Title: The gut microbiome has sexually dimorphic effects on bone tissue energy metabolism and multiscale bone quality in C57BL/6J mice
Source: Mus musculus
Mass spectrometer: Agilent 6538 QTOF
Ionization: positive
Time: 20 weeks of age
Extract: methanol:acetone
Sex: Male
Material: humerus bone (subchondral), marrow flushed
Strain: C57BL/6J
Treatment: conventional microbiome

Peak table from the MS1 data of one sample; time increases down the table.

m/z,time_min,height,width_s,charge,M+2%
369.292,0.08,4.6e2,2,-,-
270.975,0.12,1.2e3,3,-,-
204.058,0.12,8.2e2,4,-,-
212.140,0.19,7.4e3,41,-,-
134.093,0.19,5.6e3,40,-,-
122.141,0.19,4.9e3,40,-,-
120.983,0.19,4.6e3,37,-,-
121.086,0.19,4.5e3,40,-,-
144.977,0.19,4.2e3,40,-,-
134.016,0.19,4.0e3,38,-,-
130.155,0.19,3.6e3,40,-,-
160.031,0.19,3.3e3,39,-,-
256.957,0.19,2.9e3,37,-,-
124.132,0.19,1.9e3,39,-,-
216.918,0.19,1.7e3,24,-,-
152.115,0.19,1.5e3,18,-,-
162.992,0.21,8.7e3,37,-,-
362.917,0.21,7.1e3,17,-,-
498.891,0.21,5.1e3,36,-,-
167.152,0.21,3.7e3,34,-,-
270.969,0.21,3.5e3,10,-,-
176.136,0.21,3.0e3,8,-,-
164.139,0.21,2.8e3,40,-,-
204.053,0.21,2.5e3,11,-,-
274.058,0.21,2.5e3,17,-,-
162.008,0.21,2.2e3,8,-,-
146.978,0.21,1.8e3,13,-,-
102.197,0.21,1.8e3,37,-,-
200.945,0.21,1.5e3,13,-,-
974.799,0.21,1.4e3,18,-,-
227.950,0.21,1.4e3,30,-,-
252.959,0.21,1.3e3,20,-,-
102.208,0.21,1.3e3,39,-,-
147.087,0.21,1.3e3,12,-,-
215.119,0.21,1.2e3,22,-,-
136.159,0.21,1.1e3,9,-,-
102.299,0.21,1.1e3,19,-,-
132.984,0.23,8.4e3,39,-,-
226.152,0.23,7.4e3,42,-,-
184.972,0.23,6.8e3,7,-,-
298.016,0.23,2.4e3,5,-,-
141.134,0.23,1.9e3,26,-,-
230.979,0.23,1.9e3,24,-,-
343.210,0.23,1.8e3,12,-,-
369.252,0.23,1.8e3,29,-,-
123.154,0.23,1.5e3,41,-,-
136.045,0.23,1.5e3,11,-,-
515.882,0.23,1.4e3,10,-,-
447.894,0.23,1.2e3,16,-,-
200.950,0.23,1.2e3,11,-,-
108.077,0.25,1.0e4,40,-,-
298.965,0.25,4.2e3,39,-,-
231.053,0.25,4.2e3,22,-,-
123.135,0.25,3.1e3,40,-,-
315.181,0.25,2.0e3,5,-,-
133.956,0.25,1.7e3,40,-,-
102.243,0.25,1.1e3,18,-,-
162.123,0.28,8.8e3,40,-,-
305.148,0.28,3.9e3,28,-,-
770.841,0.28,2.7e3,18,-,-
101.114,0.28,2.6e3,40,-,-
389.243,0.28,1.8e3,39,-,-
146.999,0.28,1.5e3,39,-,-
102.169,0.30,1.1e4,39,-,-
135.001,0.30,8.0e3,39,-,-
217.097,0.30,7.1e3,40,-,-
125.087,0.30,5.1e3,37,-,-
255.054,0.30,3.9e3,39,-,-
131.959,0.30,3.1e3,34,-,-
107.070,0.30,3.0e3,37,-,-
233.072,0.30,2.3e3,39,-,-
198.121,0.30,1.6e3,18,-,-
366.956,0.30,1.4e3,31,-,-
260.044,0.30,1.4e3,11,-,-
231.090,0.30,1.2e3,14,-,-
430.908,0.32,5.9e3,30,-,-
702.850,0.32,3.1e3,24,-,-
437.183,0.32,2.6e3,21,-,-
269.991,0.32,2.3e3,8,-,-
320.949,0.32,1.5e3,12,-,-
149.110,0.32,1.4e3,34,-,-
174.993,0.32,1.3e3,10,-,-
138.097,0.34,9.0e3,41,-,-
162.047,0.34,6.2e3,39,-,-
566.880,0.34,4.5e3,37,-,-
190.039,0.34,2.5e3,39,-,-
289.119,0.34,2.5e3,40,-,-
106.062,0.34,2.1e3,40,-,-
431.060,0.34,2.1e3,37,-,-
267.113,0.34,1.2e3,37,-,-
102.274,0.34,9.8e2,12,-,-
362.924,0.37,5.5e3,14,-,-
270.975,0.37,4.0e3,16,-,-
634.865,0.37,3.6e3,30,-,-
104.954,0.37,2.6e3,15,-,-
291.110,0.37,2.5e3,20,-,-
191.024,0.37,1.9e3,40,-,-
349.176,0.37,1.6e3,42,-,-
906.813,0.37,1.5e3,34,-,-
139.121,0.39,4.8e3,31,-,-
319.145,0.39,3.0e3,30,-,-
295.147,0.39,2.7e3,39,-,-
128.140,0.39,2.6e3,39,-,-
252.965,0.39,2.1e3,29,-,-
838.824,0.39,2.0e3,17,-,-
165.009,0.39,1.3e3,26,-,-
171.182,0.39,1.2e3,10,-,-
137.110,0.41,1.0e4,39,-,-
111.088,0.41,4.8e3,41,-,-
289.155,0.41,1.7e3,43,-,-
158.013,0.41,1.7e3,14,-,-
203.026,0.41,1.7e3,29,-,-
189.010,0.41,1.3e3,20,-,-
317.116,0.41,1.2e3,7,-,-
323.152,0.41,1.2e3,15,-,-
243.936,0.44,2.9e3,39,-,-
126.969,0.44,2.0e3,30,-,-
163.125,0.44,1.8e3,20,-,-
176.062,0.46,6.4e3,39,-,-
107.965,0.46,3.9e3,39,-,-
213.007,0.46,2.0e3,31,-,-
104.104,0.46,1.8e3,37,-,-
268.958,0.48,2.5e3,39,-,-
312.033,0.48,2.2e3,37,-,-
135.102,0.50,2.8e3,34,-,-
288.150,0.50,2.4e3,39,-,-
702.859,0.50,2.2e3,10,-,-
311.002,0.50,1.6e3,37,-,-
219.054,0.50,1.0e3,14,-,-
146.978,0.53,2.2e3,20,-,-
838.824,0.53,1.7e3,14,-,-
362.917,0.55,6.5e3,14,-,-
291.116,0.55,2.6e3,18,-,-
273.160,0.55,1.7e3,15,-,-
323.039,0.55,1.4e3,30,-,-
267.090,0.55,1.2e3,16,-,-
203.061,0.57,1.5e3,26,-,-
102.306,0.57,8.2e2,11,-,-
204.058,0.59,2.8e3,29,-,-
269.985,0.59,2.3e3,20,-,-
174.010,0.59,1.3e3,8,-,-
297.164,0.59,1.3e3,10,-,-
217.041,0.62,2.4e3,39,-,-
241.039,0.62,1.6e3,35,-,-
174.993,0.62,1.4e3,12,-,-
317.116,0.62,1.4e3,14,-,-
198.993,0.62,1.2e3,14,-,-
175.030,0.64,5.3e3,39,-,-
268.257,0.64,1.4e3,16,-,-
214.136,0.66,8.1e3,39,1,-
305.154,0.66,3.9e3,15,-,-
355.141,0.66,2.5e3,39,-,-
176.025,0.66,1.7e3,15,-,-
136.045,0.66,1.7e3,10,-,-
120.078,0.66,1.3e3,16,-,-
189.044,0.66,1.2e3,33,-,-
215.119,0.66,8.6e2,11,-,-
184.977,0.68,7.5e3,30,-,-
118.120,0.68,4.0e3,40,-,-
188.026,0.68,3.2e3,39,-,-
437.183,0.68,2.5e3,11,-,-
162.012,0.68,2.3e3,30,-,-
486.371,0.68,1.5e3,10,-,-
331.204,0.68,1.4e3,27,-,-
333.163,0.68,1.1e3,8,-,-
362.924,0.71,4.7e3,11,-,-
231.058,0.71,3.2e3,5,-,-
161.013,0.71,3.1e3,37,-,-
245.095,0.71,2.0e3,37,-,-
276.059,0.71,1.2e3,7,-,-
295.087,0.73,6.2e3,40,-,-
227.158,0.73,1.6e3,39,-,-
262.129,0.73,1.4e3,35,-,-
226.210,0.73,1.1e3,8,-,-
240.171,0.73,1.1e3,11,-,-
136.159,0.73,8.4e2,5,-,-
176.141,0.75,3.6e3,33,-,-
198.125,0.75,2.4e3,20,-,-
192.155,0.75,1.7e3,43,-,-
736.538,0.82,6.1e3,5,-,-
708.504,0.82,4.1e3,5,-,-
659.281,0.84,5.4e3,7,-,-
644.285,0.84,1.4e3,5,-,-
576.326,0.87,5.7e3,5,-,-
817.457,1.62,1.2e4,22,-,-
469.063,1.66,9.2e3,10,-,-
430.259,1.82,8.6e3,14,-,-
158.959,1.84,8.7e3,15,-,-
838.583,1.87,1.2e4,18,-,-
581.354,1.87,9.9e3,16,-,-
377.024,1.91,7.4e3,5,-,-
385.137,1.93,1.1e4,16,-,-
463.049,1.93,1.1e4,18,-,-
133.084,1.93,8.0e3,10,-,-
329.043,1.96,1.3e4,42,-,-
414.981,1.96,1.2e4,20,-,-
150.993,1.98,9.0e3,54,-,-
553.275,2.02,1.1e4,19,-,-
475.799,2.02,8.9e3,5,-,-
264.075,2.02,8.5e3,12,-,-
